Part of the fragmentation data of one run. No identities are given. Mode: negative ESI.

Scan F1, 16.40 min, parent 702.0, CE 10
strong (>30%): 621.9 661.9 701.9
medium (5-30%): 300.0 328.0 333.0 404.0 415.9 434.0 446.9 452.0 477.9 495.9 497.9 514.0 515.9 518.0 521.9 533.8 537.9 557.9 576.0 581.9 598.0 602.0 613.9 641.9 681.9

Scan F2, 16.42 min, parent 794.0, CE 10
strong (>30%): 447.0 451.9 476.0 544.0 547.8 613.9 713.9 734.0 773.9 793.9
medium (5-30%): 331.2 368.0 409.3 444.1 448.0 466.2 494.2 495.3 503.9 525.9 570.1 630.0 633.9 667.9 674.0 727.9 733.4 744.5

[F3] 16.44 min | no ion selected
strong (>30%): 718.2 778.8 805.6
medium (5-30%): 314.6 339.1 358.0 391.6 406.2 418.9 548.2 701.8 730.7 745.7 765.6 791.3
weak (<5%): 342.1 378.0 398.9 441.3 445.9 454.3 490.0 761.2 833.2 853.6

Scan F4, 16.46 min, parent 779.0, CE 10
strong (>30%): 255.2 256.2 457.1 480.2 654.9 698.9 718.4 719.4 778.9
medium (5-30%): 333.0 370.9 395.0 409.0 472.9 474.9 480.9 485.1 500.9 534.9 540.9 548.9 554.8 614.8 619.0 634.9 659.0 675.0 738.8

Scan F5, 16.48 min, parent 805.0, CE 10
strong (>30%): 255.2 281.2 506.3 520.9 744.5 744.9 745.4 804.9
medium (5-30%): 256.3 316.8 355.0 426.9 464.9 481.2 491.0 501.0 507.3 511.0 538.9 540.9 550.8 555.0 600.9 618.9 620.9 664.8 680.8 724.9

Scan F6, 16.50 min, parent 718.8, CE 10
strong (>30%): 255.3 454.9 678.9 698.9 718.4 718.8
medium (5-30%): 323.0 353.0 359.0 390.9 395.0 396.9 453.0 475.0 479.0 495.0 504.9 511.0 512.9 514.9 539.0 558.9 578.9 598.9 618.8 638.9 658.8 671.0

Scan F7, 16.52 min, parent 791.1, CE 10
strong (>30%): 343.0 474.2 492.3 493.4 606.9 731.4 750.9 771.0 790.9
medium (5-30%): 255.2 256.3 315.0 323.0 382.9 391.0 403.1 436.9 447.0 456.9 506.9 517.0 566.9 670.9 690.9 707.0 710.9 730.4 730.9

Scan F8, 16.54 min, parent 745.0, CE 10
strong (>30%): 393.0 561.0 600.9 724.9 744.9
medium (5-30%): 255.3 281.2 323.0 332.9 347.0 379.0 400.9 433.0 434.9 439.0 453.0 457.0 492.9 517.1 520.9 530.9 538.9 540.9 580.9 584.8 624.9 684.9 704.9

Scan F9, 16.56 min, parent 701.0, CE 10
strong (>30%): 425.0 437.1 456.9 477.0 496.9 516.9 581.0 600.9 620.9 640.9 660.9 680.9 700.9
medium (5-30%): 307.1 361.0 373.0 391.0 400.9 412.9 426.9 430.9 441.0 473.0 494.9 521.0 536.9 556.8 570.8

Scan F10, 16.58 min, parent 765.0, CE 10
strong (>30%): 255.3 414.9 500.9 684.9 704.9 724.9 744.9 764.8
medium (5-30%): 329.0 412.9 422.9 450.9 452.9 466.3 480.9 492.9 497.0 520.9 525.0 538.9 540.9 544.9 564.9 599.0 624.8 636.9 664.9 665.1

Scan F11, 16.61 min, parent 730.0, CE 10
strong (>30%): 477.9 485.9 525.9 670.0 689.9 709.8 729.9
medium (5-30%): 255.3 255.5 316.9 341.1 347.2 348.9 400.0 419.0 425.9 436.0 456.0 492.3 493.9 505.9 545.9 563.9 569.9 629.9 649.9 683.9 730.4

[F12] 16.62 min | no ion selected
strong (>30%): 778.4 805.8
medium (5-30%): 322.8 343.0 370.2 379.7 701.1 718.3 745.0 752.8 760.9 791.7 833.6
weak (<5%): 311.2 339.4 359.0 362.4 387.0 414.2 471.0 481.0 515.0 582.0 630.2 673.3 691.0 764.7 822.0

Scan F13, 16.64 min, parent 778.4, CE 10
strong (>30%): 255.2 480.2 718.4
medium (5-30%): 391.1 480.9 496.0 578.0 719.1
weak (<5%): 255.6 309.8 323.0 331.3 333.2 340.9 353.0 412.9 439.6 461.0 462.2 464.2 589.9 678.9

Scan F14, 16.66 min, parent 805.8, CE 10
strong (>30%): 255.2 726.0 745.4
medium (5-30%): 281.3 282.3 350.0 359.2 443.8 458.0 478.9 481.2 507.2 681.8 685.9 805.8
weak (<5%): 256.2 348.0 409.1 439.9 480.2 497.9 625.9 746.5

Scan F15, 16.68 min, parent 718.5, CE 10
strong (>30%): 255.2 718.4 718.8
medium (5-30%): 372.9 379.0 395.0 397.0 403.9 426.9 435.0 447.0 448.9 452.0 475.0 480.3 490.9 492.9 495.0 514.9 524.9 531.0 534.9 535.5 538.9 548.8 575.0 638.9 699.0

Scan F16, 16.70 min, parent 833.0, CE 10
strong (>30%): 281.2 309.3 772.5 773.5
medium (5-30%): 283.3 303.1 310.4 323.1 336.9 356.1 375.0 442.9 508.3 509.2 518.9 544.9 592.9 624.8 687.0 772.9 812.9 832.8
weak (<5%): 369.0 401.1 483.0 521.0 620.9 628.8

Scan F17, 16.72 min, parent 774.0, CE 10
strong (>30%): 379.0 436.0 673.9 773.9
medium (5-30%): 282.2 319.1 321.0 346.1 365.9 371.9 375.1 387.0 399.0 419.9 446.0 460.9 483.9 488.8 491.8 503.9 549.9 568.0 626.0 629.9 650.0 673.4 713.8 734.1

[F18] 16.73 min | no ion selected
strong (>30%): 779.0 805.6
medium (5-30%): 321.1 339.3 402.8 452.2 483.0 701.4 717.7 745.9 790.4
weak (<5%): 302.0 314.0 318.0 370.0 431.2 443.0 464.6 468.9 501.6 569.0 606.0 650.6 672.8 732.0 764.6 827.0

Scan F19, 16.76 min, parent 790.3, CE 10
strong (>30%): 255.2 492.3 730.4
medium (5-30%): 403.2 466.3 474.2 513.0
weak (<5%): 332.9 346.9 375.2 381.1 440.1 452.9 458.0 476.9 480.0 492.7 505.9 510.1 512.0 517.9 565.9 583.7 603.8 605.9 749.9 770.0 790.6

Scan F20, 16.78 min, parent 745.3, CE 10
strong (>30%): 255.2 281.2 329.0 339.0 342.9 345.1 370.1 380.9 399.0 433.0 444.9 473.0 478.9 481.0 493.0 496.9 500.9 521.0 541.0 579.0 580.9 599.0 624.9 665.0 704.9 724.9 745.4 745.6

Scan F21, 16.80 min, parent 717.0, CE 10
strong (>30%): 656.9 676.9 696.9 716.9
medium (5-30%): 311.1 343.1 367.0 373.1 397.0 399.0 403.0 417.0 452.9 466.9 473.0 489.0 491.0 492.9 497.0 512.9 517.0 532.9 576.9 588.9 596.9 612.9 616.9 636.9

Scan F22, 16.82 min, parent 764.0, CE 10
strong (>30%): 460.0 466.3 563.7 586.0 643.9 717.5 744.0 763.8
medium (5-30%): 255.2 375.0 420.0 434.0 469.1 477.0 491.0 496.9 515.9 522.0 540.0 599.9 616.0 640.0 664.0 684.0 704.0 704.4 745.9 764.3

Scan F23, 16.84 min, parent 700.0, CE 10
strong (>30%): 255.2 281.2 320.9 416.0 436.3 640.0 659.9 679.9 699.9
medium (5-30%): 394.0 420.0 451.9 456.1 462.2 476.0 489.0 490.0 508.0 519.9 527.9 554.0 560.0 574.0 580.0 594.1 599.9 619.9 680.0

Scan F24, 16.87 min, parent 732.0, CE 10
strong (>30%): 567.9 572.0 611.9 631.9 672.0 691.9 711.9 731.9
medium (5-30%): 255.3 313.0 318.0 343.0 353.0 398.0 447.9 467.9 473.3 479.9 508.0 525.9 527.9 545.9 548.0 551.9 591.9 623.9 626.0 651.9

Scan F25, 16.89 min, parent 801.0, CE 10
strong (>30%): 309.2 381.0 459.0 468.9 504.9 534.9 556.9 574.9 577.0 594.9 596.9 616.9 637.1 640.9 680.9 697.0 700.9 720.9 760.8 781.0 800.7 800.9
medium (5-30%): 329.0 369.1 492.9 512.9 614.8 740.8

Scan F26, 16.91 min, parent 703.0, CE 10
strong (>30%): 319.0 418.9 458.9 486.9 516.9 518.9 538.9 662.9 683.0 702.9
medium (5-30%): 301.1 311.0 392.9 399.0 411.0 412.9 434.9 470.9 479.1 490.9 513.0 522.8 558.9 562.9 576.9 598.9 602.9 642.9

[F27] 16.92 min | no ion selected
strong (>30%): 746.1 779.1 805.6
medium (5-30%): 304.9 351.5 359.4 375.4 398.0 405.5 419.5 503.0 690.7 705.2 718.8 730.9 764.3 790.9 834.0
weak (<5%): 318.2 321.3 342.2 378.8 414.8 439.2 639.9 656.6 701.3 954.6

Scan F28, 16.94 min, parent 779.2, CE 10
strong (>30%): 255.2 481.2 719.4
medium (5-30%): 256.2 323.0 339.0 374.9 437.0 459.0 463.0 474.9 480.2 481.9 487.0 492.8 512.9 548.9 550.9 554.9 585.2 590.9 593.0 595.0 678.8 698.9 738.9 758.9 778.8

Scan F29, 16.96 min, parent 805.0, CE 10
strong (>30%): 255.3 256.2 281.3 348.9 351.9 424.9 463.0 476.9 496.9 507.2 516.9 532.9 637.0 643.0 659.0 744.4 744.8 745.4
medium (5-30%): 325.0 345.0 392.9 400.9 480.2 520.9 527.1 538.9 664.9 784.8

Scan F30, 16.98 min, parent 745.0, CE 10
strong (>30%): 255.2 394.9 496.9 521.1 665.0 699.3 744.9
medium (5-30%): 281.2 342.9 431.0 433.1 453.0 460.9 469.9 471.0 472.9 480.9 510.9 518.9 531.8 537.0 558.9 561.0 576.9 636.9 684.9 697.0 724.9

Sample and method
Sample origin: Mus musculus
Mass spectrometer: ABI Sciex 5500 QTrap
Sample: genotype: Gpx4 knockout; method: precursor scan 255, negative mode, C18; time: embryonic day 18.5; material: embryonic eye lens; chromatography: Reversed phase; Thermo Accucore C18 (100 x 4.6mm, 2um)
Project: Deficiency in glutathione peroxidase 4 (GPX4) results in abnormal lens development and newborn cataract
Accession: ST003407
